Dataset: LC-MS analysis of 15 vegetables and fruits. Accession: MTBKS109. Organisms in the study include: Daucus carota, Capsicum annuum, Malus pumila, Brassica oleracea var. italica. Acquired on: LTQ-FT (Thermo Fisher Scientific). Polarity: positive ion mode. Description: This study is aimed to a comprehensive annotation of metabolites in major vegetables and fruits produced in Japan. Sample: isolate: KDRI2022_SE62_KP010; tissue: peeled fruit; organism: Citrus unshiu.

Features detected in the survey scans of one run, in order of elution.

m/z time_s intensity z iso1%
329.288 5737 9.6e3 - -
281.246 5742 7.8e3 - -
408.223 5744 1.0e4 - -
951.865 5747 6.5e3 - -
466.265 5750 1.4e4 - -
1124.131 5753 1.4e4 - -
528.296 5753 1.3e4 - -
470.264 5753 1.1e4 - -
962.244 5755 3.1e4 - -
967.432 5755 2.1e4 - -
526.290 5755 7.4e3 - -
676.376 5757 1.5e4 - -
598.345 5757 8.5e3 - -
670.710 5760 1.3e4 - -
510.294 5760 1.2e4 - -
512.271 5763 1.2e4 - -
452.252 5763 1.1e4 - -
328.274 5765 4.6e4 - -
353.268 5765 1.5e4 - -
1124.106 5765 1.5e4 - -
428.337 5770 1.2e4 - -
436.253 5770 7.5e3 - -
470.267 5772 1.2e4 - -
749.431 5772 1.2e4 - -
674.482 5775 2.3e4 - -
951.838 5775 1.3e4 - -
271.188 5775 1.0e4 - -
654.514 5779 1.1e4 - -
675.750 5782 6.0e4 - -
613.688 5782 2.2e4 - -
359.261 5782 1.8e4 - -
751.778 5782 1.7e4 - -
450.273 5782 8.6e3 - -
839.162 5785 1.7e4 - -
391.285 5785 8.7e3 - -
967.416 5787 2.3e4 - -
602.343 5787 1.3e4 - -
448.252 5787 7.5e3 - -
426.233 5789 1.3e4 - -
414.234 5791 1.4e4 - -
401.291 5791 1.1e4 - -
278.248 5796 1.5e4 - -
470.259 5796 1.3e4 - -
750.204 5799 4.1e4 - -
748.641 5799 3.6e4 - -
512.279 5799 1.4e4 - -
524.302 5799 1.1e4 - -
496.342 5799 1.1e4 - -
299.259 5802 1.5e4 - -
600.468 5802 1.5e4 - -
528.301 5802 1.2e4 - -
653.515 5806 1.8e4 1 38
964.833 5809 3.1e4 - -
544.297 5809 8.6e3 - -
426.237 5811 1.0e4 - -
1127.646 5813 1.9e4 - -
1124.126 5813 1.7e4 - -
671.542 5813 1.6e4 - -
759.564 5813 1.3e4 - -
749.421 5815 1.6e4 - -
496.336 5815 7.1e3 - -
644.493 5817 1.7e4 - -
510.288 5817 1.1e4 - -
614.341 5819 1.5e4 - -
558.313 5825 1.3e4 - -
967.419 5835 2.4e4 - -
654.588 5841 1.6e4 - -
673.219 5844 5.3e4 - -
776.575 5844 3.1e4 - -
466.262 5844 1.4e4 - -
425.214 5847 6.6e4 - -
329.159 5847 5.6e4 - -
487.301 5847 3.0e4 - -
441.188 5847 2.9e4 - -
259.154 5847 1.8e4 - -
361.222 5851 3.6e4 - -
470.261 5851 1.9e4 - -
670.708 5851 1.6e4 - -
434.274 5851 1.3e4 - -
438.270 5851 8.7e3 - -
959.669 5855 2.4e4 - -
602.338 5855 1.5e4 - -
528.303 5855 1.1e4 - -
846.066 5857 1.8e4 - -
951.846 5859 1.9e4 1 77
751.773 5859 1.7e4 - -
671.548 5859 1.7e4 - -
468.280 5859 1.1e4 - -
675.751 5863 6.0e4 - -
653.509 5865 1.7e4 - -
427.375 5865 1.4e4 - -
759.576 5865 1.4e4 - -
749.411 5865 1.3e4 - -
488.273 5865 7.0e3 - -
732.547 5868 3.8e4 - -
556.445 5868 2.0e4 - -
484.275 5868 1.6e4 - -
524.301 5868 1.5e4 - -
466.263 5868 1.3e4 - -
845.070 5868 1.2e4 - -
